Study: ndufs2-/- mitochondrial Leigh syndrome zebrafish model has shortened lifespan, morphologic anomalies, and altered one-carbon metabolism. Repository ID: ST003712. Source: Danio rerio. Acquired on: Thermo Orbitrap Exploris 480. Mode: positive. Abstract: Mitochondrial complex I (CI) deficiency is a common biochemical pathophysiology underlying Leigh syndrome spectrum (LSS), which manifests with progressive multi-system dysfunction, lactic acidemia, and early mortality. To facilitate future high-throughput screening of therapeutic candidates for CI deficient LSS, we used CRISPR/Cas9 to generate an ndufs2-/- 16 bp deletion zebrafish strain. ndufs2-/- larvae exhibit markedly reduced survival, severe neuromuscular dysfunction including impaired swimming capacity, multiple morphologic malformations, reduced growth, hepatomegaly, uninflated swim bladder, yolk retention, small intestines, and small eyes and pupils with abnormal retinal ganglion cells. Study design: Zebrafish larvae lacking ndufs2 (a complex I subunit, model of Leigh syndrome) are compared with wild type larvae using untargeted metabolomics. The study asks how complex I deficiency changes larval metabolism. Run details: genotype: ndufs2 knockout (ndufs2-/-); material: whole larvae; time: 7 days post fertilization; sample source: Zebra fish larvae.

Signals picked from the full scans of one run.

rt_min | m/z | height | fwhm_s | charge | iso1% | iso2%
8.87 | 315.081 | 1.7e6 | 9 | - | - | -
8.87 | 615.156 | 1.2e6 | 11 | - | - | -
8.87 | 405.010 | 9.1e5 | 13 | - | - | -
8.87 | 830.158 | 5.5e5 | 7 | - | - | -
8.87 | 1048.083 | 5.3e5 | 11 | - | - | -
8.87 | 1045.357 | 4.5e5 | 10 | - | - | -
8.87 | 88.022 | 4.2e5 | 10 | - | - | -
8.87 | 112.051 | 3.8e5 | 10 | - | - | -
8.87 | 247.141 | 3.8e5 | 7 | - | - | -
8.87 | 134.027 | 3.6e5 | 9 | - | - | -
8.87 | 625.116 | 3.6e5 | 11 | - | - | -
8.87 | 841.109 | 3.5e5 | 10 | - | - | -
8.87 | 658.104 | 3.4e5 | 6 | - | - | -
8.87 | 758.571 | 3.3e5 | 33 | - | - | -
8.87 | 195.123 | 3.1e5 | 31 | - | - | -
8.87 | 1041.194 | 2.9e5 | 7 | - | - | -
8.87 | 422.037 | 2.8e5 | 9 | - | - | -
8.87 | 126.055 | 2.0e5 | 11 | - | - | -
8.89 | 237.091 | 9.5e5 | 11 | - | - | -
8.89 | 447.069 | 9.1e5 | 10 | - | - | -
8.89 | 262.104 | 7.3e5 | 13 | - | - | -
8.89 | 630.072 | 6.7e5 | 13 | - | - | -
8.89 | 771.127 | 3.4e5 | 7 | - | - | -
8.89 | 175.083 | 2.9e5 | 7 | - | - | -
8.89 | 1045.633 | 2.5e5 | 13 | - | - | -
8.89 | 1152.491 | 2.3e5 | 11 | - | - | -
8.89 | 684.204 | 2.1e5 | 341 | - | - | -
8.89 | 105.111 | 1.6e5 | 17 | - | - | -
8.91 | 137.046 | 1.4e6 | 11 | - | - | -
8.91 | 144.066 | 6.0e5 | 16 | - | - | -
8.91 | 490.161 | 4.9e5 | 21 | - | - | -
8.91 | 749.110 | 4.3e5 | 10 | - | - | -
8.91 | 582.073 | 3.1e5 | 9 | - | - | -
8.91 | 426.993 | 2.8e5 | 10 | - | - | -
8.91 | 172.153 | 2.3e5 | 231 | - | - | -
8.91 | 350.016 | 2.0e5 | 19 | - | - | -
8.91 | 346.042 | 2.0e5 | 10 | - | - | -
8.91 | 180.077 | 1.4e5 | 37 | - | - | -
8.94 | 268.093 | 1.9e6 | 9 | 1 | 13 | -
8.94 | 344.086 | 1.4e6 | 10 | - | - | -
8.94 | 160.061 | 7.5e5 | 13 | - | - | -
8.94 | 138.055 | 6.7e5 | 19 | - | - | -
8.94 | 136.062 | 3.6e5 | 31 | - | - | -
8.94 | 168.066 | 3.4e5 | 14 | - | - | -
8.94 | 507.134 | 2.9e5 | 11 | - | - | -
8.94 | 1047.719 | 2.5e5 | 24 | - | - | -
8.94 | 490.075 | 2.4e5 | 10 | - | - | -
8.94 | 930.477 | 1.9e5 | 16 | - | - | -
8.94 | 96.045 | 1.7e5 | 11 | - | - | -
8.94 | 221.077 | 1.4e5 | 10 | - | - | -
8.94 | 294.096 | 1.4e5 | 14 | - | - | -
8.94 | 375.045 | 1.4e5 | 6 | - | - | -
8.96 | 1134.486 | 1.7e6 | 37 | 2 | 162 | -
8.96 | 1135.188 | 1.5e6 | 36 | - | - | -
8.96 | 210.134 | 1.1e6 | 63 | - | - | -
8.96 | 1135.388 | 9.0e5 | 30 | - | - | -
8.96 | 371.037 | 6.3e5 | 11 | - | - | -
8.96 | 248.088 | 5.5e5 | 13 | - | - | -
8.96 | 245.057 | 4.8e5 | 13 | - | - | -
8.96 | 290.147 | 3.2e5 | 10 | - | - | -
8.96 | 639.074 | 3.0e5 | 11 | - | - | -
8.96 | 387.011 | 2.8e5 | 11 | - | - | -
8.96 | 1133.384 | 2.4e5 | 14 | - | - | -
8.96 | 1144.885 | 2.1e5 | 10 | - | - | -
8.96 | 261.031 | 1.7e5 | 7 | - | - | -
8.96 | 1133.186 | 1.7e5 | 31 | - | - | -
8.96 | 451.168 | 1.5e5 | 9 | - | - | -
8.96 | 1144.785 | 1.3e5 | 9 | - | - | -
8.96 | 469.107 | 1.3e5 | 9 | - | - | -
8.98 | 192.033 | 1.7e6 | 10 | - | - | -
8.98 | 205.155 | 1.5e6 | 36 | 1 | 9 | -
8.98 | 1134.385 | 7.3e5 | 49 | - | - | -
8.98 | 208.047 | 7.1e5 | 10 | - | - | -
8.98 | 1133.284 | 2.9e5 | 7 | 1 | 97 | -
8.98 | 164.009 | 2.7e5 | 19 | - | - | -
8.98 | 291.156 | 2.5e5 | 10 | - | - | -
8.98 | 146.027 | 2.5e5 | 9 | - | - | -
8.98 | 144.983 | 2.4e5 | 20 | - | - | -
8.98 | 529.921 | 1.7e5 | 9 | - | - | -
8.98 | 706.067 | 1.7e5 | 7 | - | - | -
8.98 | 1130.483 | 1.6e5 | 29 | - | - | -
8.98 | 279.687 | 1.6e5 | 29 | - | - | -
8.98 | 1144.685 | 1.5e5 | 10 | - | - | -
8.98 | 357.935 | 1.3e5 | 11 | - | - | -
8.98 | 217.082 | 1.2e5 | 122 | - | - | -
8.98 | 569.057 | 9.2e4 | 7 | - | - | -
9.01 | 329.110 | 1.6e6 | 10 | 1 | 13 | -
9.01 | 191.067 | 7.2e5 | 10 | - | - | -
9.01 | 401.062 | 5.8e5 | 10 | - | - | -
9.01 | 450.020 | 4.6e5 | 14 | - | - | -
9.01 | 336.895 | 2.9e5 | 10 | - | - | -
9.01 | 438.844 | 2.7e5 | 10 | - | - | -
9.01 | 1144.484 | 1.7e5 | 21 | - | - | -
9.01 | 414.885 | 1.5e5 | 10 | - | - | -
9.01 | 459.904 | 1.5e5 | 7 | - | - | -
9.01 | 449.954 | 1.5e5 | 9 | - | - | -
9.01 | 221.018 | 1.2e5 | 19 | - | - | -
9.01 | 429.023 | 1.1e5 | 13 | - | - | -
9.01 | 114.626 | 1.0e5 | 33 | - | - | -
9.01 | 114.646 | 1.0e5 | 33 | - | - | -
9.01 | 200.049 | 9.3e4 | 7 | - | - | -
9.03 | 1031.442 | 1.6e6 | 39 | - | - | -
9.03 | 1135.288 | 1.2e6 | 43 | - | - | -
9.03 | 288.120 | 9.2e5 | 11 | - | - | -
9.03 | 303.167 | 8.5e5 | 10 | 1 | 10 | -
9.03 | 1032.354 | 5.5e5 | 9 | - | - | -
9.03 | 184.028 | 5.1e5 | 9 | - | - | -
9.03 | 945.572 | 3.1e5 | 19 | - | - | -
9.03 | 379.129 | 2.2e5 | 13 | - | - | -
9.03 | 1133.083 | 1.9e5 | 17 | - | - | -
9.03 | 465.994 | 1.7e5 | 11 | - | - | -
9.03 | 551.903 | 1.4e5 | 9 | - | - | -
9.03 | 429.035 | 1.3e5 | 9 | - | - | -
9.03 | 274.275 | 1.2e5 | 43 | - | - | -
9.06 | 351.098 | 6.6e5 | 10 | 1 | 13 | -
9.06 | 416.862 | 5.3e5 | 11 | - | - | -
9.06 | 255.102 | 4.5e5 | 10 | - | - | -
9.06 | 270.109 | 3.0e5 | 13 | - | - | -
9.06 | 246.030 | 1.6e5 | 9 | - | - | -
9.06 | 121.069 | 9.6e4 | 9 | - | - | -
9.08 | 129.066 | 1.0e5 | 33 | - | - | -
9.08 | 147.113 | 9.7e4 | 13 | - | - | -
9.10 | 351.042 | 2.8e5 | 11 | - | - | -
9.10 | 362.157 | 2.6e5 | 14 | - | - | -
9.10 | 313.113 | 2.0e5 | 10 | - | - | -
9.10 | 200.032 | 1.7e5 | 10 | - | - | -
9.10 | 1134.184 | 1.5e5 | 13 | - | - | -
9.10 | 1033.988 | 1.4e5 | 23 | - | - | -
9.10 | 1133.484 | 1.3e5 | 30 | - | - | -
9.10 | 204.135 | 1.3e5 | 16 | - | - | -
9.10 | 289.123 | 1.0e5 | 7 | - | - | -
9.10 | 140.986 | 1.0e5 | 29 | - | - | -
9.10 | 283.176 | 9.4e4 | 9 | - | - | -
9.13 | 441.112 | 1.7e6 | 11 | 1 | 13 | 9
9.13 | 86.097 | 1.6e6 | 127 | 1 | 6 | -
9.13 | 447.173 | 2.5e5 | 13 | - | - | -
9.13 | 960.828 | 1.9e5 | 9 | - | - | -
9.13 | 1136.985 | 1.9e5 | 21 | - | - | -
9.13 | 888.614 | 1.9e5 | 14 | - | - | -
9.13 | 463.094 | 1.8e5 | 10 | - | - | -
9.13 | 124.087 | 1.7e5 | 63 | - | - | -
9.13 | 1130.385 | 1.3e5 | 37 | - | - | -
9.13 | 211.138 | 1.2e5 | 37 | - | - | -
9.13 | 126.099 | 1.1e5 | 34 | - | - | -
9.13 | 204.124 | 9.6e4 | 34 | - | - | -
9.13 | 519.152 | 8.8e4 | 7 | - | - | -
9.13 | 121.069 | 8.5e4 | 27 | - | - | -
9.15 | 304.115 | 1.0e6 | 11 | 1 | 12 | -
9.15 | 109.029 | 7.5e5 | 11 | - | - | -
9.15 | 243.075 | 2.5e5 | 19 | - | - | -
9.15 | 316.058 | 2.0e5 | 11 | - | - | -
9.15 | 1032.536 | 1.3e5 | 17 | - | - | -
9.15 | 332.110 | 1.2e5 | 13 | - | - | -
9.15 | 126.110 | 9.2e4 | 29 | - | - | -
9.17 | 195.123 | 2.8e5 | 9 | - | - | -
9.17 | 439.145 | 1.3e5 | 11 | - | - | -
9.17 | 332.032 | 1.1e5 | 10 | - | - | -
9.20 | 171.150 | 1.6e6 | 282 | - | - | -
9.20 | 90.092 | 1.1e6 | 29 | - | - | -
9.20 | 945.740 | 8.0e5 | 9 | - | - | -
9.20 | 417.163 | 6.1e5 | 10 | 1 | 17 | -
9.20 | 388.128 | 5.8e5 | 10 | 1 | 24 | -
9.20 | 136.062 | 4.7e5 | 17 | - | - | -
9.20 | 114.067 | 4.6e5 | 16 | - | - | -
9.20 | 945.573 | 3.6e5 | 21 | 2 | 160 | -
9.20 | 278.064 | 2.8e5 | 16 | - | - | -
9.20 | 945.489 | 2.4e5 | 21 | - | - | -
9.20 | 148.078 | 1.7e5 | 92 | - | - | -
9.20 | 207.006 | 1.6e5 | 13 | - | - | -
9.20 | 136.112 | 1.3e5 | 334 | - | - | -
9.20 | 389.131 | 1.3e5 | 11 | - | - | -
9.20 | 494.056 | 1.2e5 | 9 | - | - | -
9.20 | 402.057 | 1.1e5 | 11 | - | - | -
9.20 | 1133.585 | 1.0e5 | 10 | - | - | -
9.20 | 260.088 | 9.2e4 | 6 | - | - | -
9.20 | 200.184 | 8.5e4 | 29 | - | - | -
9.22 | 263.088 | 1.5e6 | 36 | 1 | 10 | -
9.22 | 261.038 | 1.5e6 | 10 | - | - | -
9.22 | 1032.080 | 1.4e6 | 39 | - | - | -
9.22 | 283.020 | 1.2e6 | 13 | - | - | -
9.22 | 100.112 | 1.1e6 | 71 | - | - | -
9.22 | 225.017 | 6.3e5 | 10 | - | - | -
9.22 | 945.656 | 5.0e5 | 23 | - | - | -
9.22 | 298.994 | 3.6e5 | 11 | - | - | -
9.22 | 311.099 | 3.4e5 | 11 | - | - | -
9.22 | 98.984 | 3.0e5 | 23 | - | - | -
9.22 | 352.118 | 2.8e5 | 11 | - | - | -
9.22 | 631.151 | 2.6e5 | 11 | - | - | -
9.22 | 529.128 | 2.3e5 | 9 | - | - | -
9.22 | 133.080 | 2.2e5 | 24 | - | - | -
9.22 | 305.002 | 2.1e5 | 11 | - | - | -
9.22 | 239.150 | 2.0e5 | 341 | - | - | -
9.22 | 1030.168 | 1.3e5 | 19 | - | - | -
9.22 | 1153.693 | 1.1e5 | 11 | - | - | -
9.22 | 300.203 | 1.1e5 | 32 | - | - | -
9.22 | 1030.623 | 1.0e5 | 23 | - | - | -
9.22 | 114.656 | 9.9e4 | 9 | - | - | -
9.22 | 1048.085 | 9.4e4 | 7 | - | - | -
9.22 | 194.103 | 9.2e4 | 27 | - | - | -
9.22 | 492.010 | 9.2e4 | 10 | - | - | -
9.22 | 202.108 | 8.7e4 | 16 | - | - | -
9.25 | 237.017 | 1.8e6 | 10 | 1 | 8 | -
9.25 | 313.030 | 9.9e5 | 11 | - | - | -
9.25 | 273.038 | 9.1e5 | 11 | - | - | -
9.25 | 329.004 | 3.1e5 | 11 | - | - | -
9.25 | 140.995 | 2.6e5 | 10 | - | - | -
9.25 | 255.027 | 1.8e5 | 9 | - | - | -
9.25 | 191.011 | 1.3e5 | 9 | - | - | -
9.25 | 308.075 | 1.0e5 | 7 | - | - | -
9.25 | 291.048 | 9.7e4 | 7 | - | - | -
9.27 | 1033.623 | 1.5e5 | 13 | - | - | -
9.27 | 350.986 | 1.4e5 | 11 | - | - | -
9.29 | 97.040 | 2.2e5 | 338 | - | - | -
9.29 | 484.118 | 2.1e5 | 17 | - | - | -
9.29 | 335.012 | 1.5e5 | 10 | - | - | -
9.29 | 182.082 | 9.3e4 | 30 | - | - | -
9.32 | 675.285 | 1.9e6 | 14 | 1 | 30 | 5
9.32 | 484.278 | 7.3e5 | 11 | 1 | 21 | -
9.32 | 1031.351 | 6.9e5 | 40 | - | - | -
9.32 | 303.048 | 5.5e5 | 14 | - | - | -
9.32 | 946.241 | 4.0e5 | 6 | - | - | -
9.32 | 136.062 | 4.0e5 | 10 | - | - | -
9.32 | 130.159 | 3.1e5 | 279 | - | - | -
9.32 | 697.267 | 2.7e5 | 10 | - | - | -
9.32 | 391.183 | 2.4e5 | 9 | - | - | -
9.32 | 377.168 | 1.8e5 | 10 | - | - | -
9.32 | 278.882 | 1.6e5 | 20 | - | - | -
9.32 | 343.041 | 1.5e5 | 11 | - | - | -
9.32 | 262.908 | 1.5e5 | 20 | - | - | -
9.32 | 1027.804 | 1.4e5 | 16 | - | - | -
9.32 | 894.184 | 1.3e5 | 11 | - | - | -
9.32 | 1133.384 | 1.1e5 | 20 | - | - | -
9.32 | 202.065 | 1.1e5 | 17 | - | - | -
9.32 | 713.241 | 9.7e4 | 10 | - | - | -
9.32 | 419.190 | 9.2e4 | 7 | - | - | -
9.34 | 945.907 | 7.8e5 | 23 | - | - | -
9.34 | 945.823 | 7.7e5 | 27 | - | - | -
9.34 | 1032.263 | 6.4e5 | 9 | - | - | -
9.34 | 449.078 | 3.9e5 | 10 | - | - | -
9.34 | 290.147 | 3.4e5 | 10 | - | - | -
9.34 | 305.099 | 2.9e5 | 13 | - | - | -
9.34 | 1031.260 | 2.5e5 | 16 | - | - | -
9.34 | 158.082 | 2.4e5 | 335 | - | - | -
9.34 | 142.948 | 2.4e5 | 26 | - | - | -
9.34 | 298.053 | 1.7e5 | 9 | - | - | -
9.34 | 285.070 | 1.6e5 | 19 | - | - | -
9.34 | 465.052 | 1.6e5 | 9 | - | - | -
9.34 | 262.140 | 1.5e5 | 11 | - | - | -
9.34 | 177.087 | 1.4e5 | 40 | - | - | -
9.34 | 376.172 | 1.4e5 | 9 | - | - | -
9.34 | 177.124 | 1.2e5 | 20 | - | - | -
9.34 | 1051.814 | 1.2e5 | 13 | - | - | -
9.34 | 946.491 | 1.2e5 | 14 | - | - | -
9.34 | 226.181 | 1.1e5 | 39 | - | - | -
9.34 | 207.999 | 1.0e5 | 6 | - | - | -
9.34 | 250.052 | 9.1e4 | 10 | - | - | -
9.34 | 88.039 | 9.0e4 | 11 | - | - | -
9.37 | 198.028 | 1.1e6 | 10 | - | - | -
9.37 | 186.017 | 7.3e5 | 10 | - | - | -
9.37 | 178.993 | 2.3e5 | 10 | - | - | -
9.37 | 158.922 | 2.1e5 | 31 | - | - | -
9.37 | 331.055 | 1.9e5 | 14 | - | - | -
9.37 | 194.967 | 1.7e5 | 9 | - | - | -
9.37 | 99.055 | 1.4e5 | 41 | - | - | -
9.37 | 228.233 | 1.2e5 | 228 | - | - | -
9.37 | 180.087 | 1.1e5 | 24 | - | - | -
9.37 | 290.270 | 1.1e5 | 39 | - | - | -
9.37 | 1156.593 | 1.0e5 | 17 | - | - | -
9.37 | 346.125 | 1.0e5 | 6 | - | - | -
9.37 | 174.896 | 9.3e4 | 23 | - | - | -
9.37 | 1051.175 | 8.5e4 | 10 | - | - | -
9.39 | 462.130 | 4.6e5 | 11 | - | - | -
9.39 | 403.133 | 2.8e5 | 17 | - | - | -
9.39 | 391.129 | 2.0e5 | 11 | - | - | -
9.39 | 234.078 | 1.4e5 | 19 | - | - | -
9.39 | 134.118 | 1.2e5 | 47 | - | - | -
9.39 | 230.248 | 1.1e5 | 34 | - | - | -
9.39 | 945.407 | 1.0e5 | 13 | - | - | -
9.39 | 284.088 | 9.4e4 | 6 | - | - | -
9.41 | 276.156 | 3.8e5 | 11 | - | - | -
9.41 | 345.088 | 1.4e5 | 39 | - | - | -
9.41 | 186.035 | 1.1e5 | 24 | - | - | -
9.41 | 1152.990 | 9.3e4 | 13 | - | - | -
9.41 | 105.074 | 8.8e4 | 32 | - | - | -
9.44 | 611.028 | 4.7e5 | 9 | 1 | 15 | -
9.44 | 329.110 | 3.4e5 | 11 | - | - | -
9.44 | 442.967 | 3.2e5 | 10 | - | - | -
9.44 | 627.002 | 3.1e5 | 10 | - | - | -
9.44 | 195.123 | 2.6e5 | 11 | - | - | -
9.44 | 97.029 | 2.0e5 | 11 | - | - | -
9.46 | 324.060 | 1.2e6 | 11 | 1 | 12 | -
9.46 | 589.046 | 1.1e6 | 10 | 1 | 17 | -
9.46 | 426.993 | 9.4e5 | 10 | 1 | 9 | -
9.46 | 605.020 | 4.6e5 | 10 | - | - | -
9.46 | 809.014 | 3.6e5 | 9 | - | - | -
9.46 | 181.109 | 2.7e5 | 44 | - | - | -
9.46 | 574.129 | 2.0e5 | 9 | - | - | -
9.46 | 346.042 | 1.7e5 | 11 | - | - | -
9.46 | 567.064 | 1.3e5 | 10 | - | - | -
9.46 | 307.033 | 1.0e5 | 9 | - | - | -
9.48 | 422.037 | 1.0e6 | 10 | 1 | 13 | -
9.48 | 360.141 | 3.2e5 | 13 | - | - | -
9.48 | 364.066 | 3.1e5 | 10 | - | - | -
9.48 | 445.140 | 2.2e5 | 9 | - | - | -
9.48 | 320.976 | 2.1e5 | 7 | - | - | -
9.48 | 305.002 | 2.0e5 | 9 | - | - | -
9.48 | 176.140 | 1.9e5 | 29 | - | - | -
9.48 | 152.057 | 1.5e5 | 21 | - | - | -
9.48 | 227.067 | 1.3e5 | 10 | - | - | -
9.48 | 97.028 | 1.1e5 | 10 | - | - | -
9.48 | 704.580 | 8.9e4 | 10 | - | - | -
9.48 | 151.116 | 8.5e4 | 14 | - | - | -
9.51 | 283.020 | 1.3e6 | 9 | - | - | -
9.51 | 318.094 | 7.3e5 | 9 | - | - | -
9.51 | 436.140 | 4.9e5 | 13 | - | - | -
9.51 | 665.041 | 4.7e5 | 7 | - | - | -
9.51 | 268.133 | 4.5e5 | 33 | - | - | -
9.51 | 538.085 | 4.3e5 | 9 | - | - | -
9.51 | 298.994 | 3.9e5 | 7 | - | - | -
9.51 | 521.068 | 3.7e5 | 6 | - | - | -
9.51 | 109.029 | 1.8e5 | 10 | - | - | -
9.51 | 418.129 | 1.7e5 | 9 | - | - | -
9.51 | 171.133 | 1.3e5 | 36 | - | - | -
9.51 | 165.114 | 1.2e5 | 46 | - | - | -
9.51 | 1027.713 | 9.9e4 | 30 | - | - | -
9.51 | 230.141 | 9.4e4 | 29 | - | - | -
9.53 | 127.039 | 1.7e6 | 9 | - | - | -
9.53 | 278.064 | 1.5e6 | 9 | - | - | -
9.53 | 261.038 | 1.3e6 | 10 | - | - | -
9.53 | 207.006 | 1.3e6 | 10 | - | - | -
9.53 | 243.027 | 1.0e6 | 11 | - | - | -
9.53 | 98.984 | 8.7e5 | 9 | - | - | -
9.53 | 912.008 | 3.5e5 | 7 | 1 | 24 | -
9.53 | 1074.061 | 2.0e5 | 9 | - | - | -
9.53 | 551.968 | 1.2e5 | 7 | - | - | -
9.56 | 811.986 | 2.5e5 | 7 | - | - | -
9.56 | 381.151 | 1.8e5 | 39 | - | - | -
9.56 | 649.932 | 1.5e5 | 10 | - | - | -
9.56 | 820.172 | 1.3e5 | 16 | - | - | -
9.58 | 768.034 | 8.8e5 | 9 | 1 | 16 | -
9.58 | 277.104 | 3.3e5 | 10 | - | - | -
9.58 | 1154.895 | 2.8e5 | 13 | - | - | -
9.58 | 203.007 | 1.8e5 | 19 | - | - | -
9.58 | 887.688 | 1.8e5 | 13 | - | - | -
9.58 | 735.575 | 1.5e5 | 30 | - | - | -
9.58 | 127.001 | 1.4e5 | 14 | - | - | -
9.58 | 1133.684 | 1.3e5 | 14 | - | - | -
9.60 | 508.014 | 1.2e6 | 19 | - | - | -
9.60 | 529.958 | 4.1e5 | 11 | - | - | -
9.60 | 587.980 | 4.1e5 | 9 | - | - | -
9.60 | 115.219 | 3.1e5 | 6 | - | - | -
9.60 | 571.013 | 2.1e5 | 10 | - | - | -
9.60 | 670.993 | 1.8e5 | 20 | - | - | -
9.60 | 221.018 | 1.6e5 | 23 | - | - | -
9.60 | 570.982 | 1.5e5 | 10 | - | - | -
9.63 | 507.990 | 1.0e6 | 6 | - | - | -
9.63 | 507.985 | 3.6e5 | 16 | - | - | -
9.63 | 592.969 | 3.4e5 | 11 | - | - | -
9.63 | 1156.917 | 3.1e5 | 14 | 1 | 62 | 35
9.63 | 525.031 | 3.1e5 | 17 | - | - | -
9.63 | 668.968 | 2.8e5 | 13 | - | - | -
9.63 | 164.067 | 2.2e5 | 19 | - | - | -
9.63 | 217.050 | 2.0e5 | 16 | - | - | -
9.63 | 1133.281 | 1.8e5 | 9 | - | - | -
9.63 | 123.041 | 1.6e5 | 19 | - | - | -
9.63 | 737.996 | 1.5e5 | 6 | - | - | -
9.63 | 222.055 | 1.5e5 | 9 | - | - | -
9.63 | 643.928 | 1.4e5 | 11 | - | - | -
9.65 | 547.000 | 1.9e6 | 16 | 1 | 12 | 14
9.65 | 199.039 | 1.5e6 | 17 | - | - | -
9.65 | 1076.950 | 1.1e6 | 11 | 1 | 43 | 34
9.65 | 567.929 | 9.3e5 | 21 | 1 | 17 | -
9.65 | 622.021 | 5.8e5 | 16 | 1 | 22 | -
9.65 | 574.001 | 5.8e5 | 16 | 1 | 35 | -
9.65 | 160.046 | 5.6e5 | 16 | - | - | -
9.65 | 1134.948 | 3.7e5 | 10 | - | - | -
9.65 | 94.045 | 3.5e5 | 19 | - | - | -
9.65 | 136.061 | 3.4e5 | 17 | - | - | -
9.65 | 1059.440 | 3.3e5 | 9 | - | - | -
9.65 | 224.089 | 3.3e5 | 13 | - | - | -
9.65 | 601.953 | 2.4e5 | 16 | - | - | -
9.65 | 591.983 | 2.4e5 | 21 | - | - | -
9.65 | 610.980 | 2.4e5 | 11 | - | - | -
9.65 | 127.002 | 2.2e5 | 13 | - | - | -
9.65 | 786.603 | 2.1e5 | 47 | - | - | -
9.65 | 1155.096 | 1.9e5 | 12 | - | - | -
9.65 | 610.185 | 1.7e5 | 173 | - | - | -
9.65 | 671.001 | 1.6e5 | 10 | - | - | -
9.65 | 565.994 | 1.4e5 | 14 | - | - | -
9.67 | 140.002 | 1.9e6 | 19 | - | - | -
9.67 | 201.072 | 1.9e6 | 19 | 1 | 13 | 13
9.67 | 545.951 | 1.5e6 | 11 | 1 | 13 | -
9.67 | 532.974 | 1.4e6 | 16 | 1 | 29 | -
9.67 | 633.996 | 1.0e6 | 11 | 1 | 29 | 22
9.67 | 1154.494 | 9.7e5 | 6 | - | - | -
9.67 | 158.013 | 9.3e5 | 19 | - | - | -
9.67 | 166.052 | 8.6e5 | 16 | - | - | -
9.67 | 410.027 | 8.0e5 | 16 | - | - | -
9.67 | 345.105 | 7.0e5 | 11 | - | - | -
9.67 | 1074.916 | 6.4e5 | 11 | 1 | 33 | 23
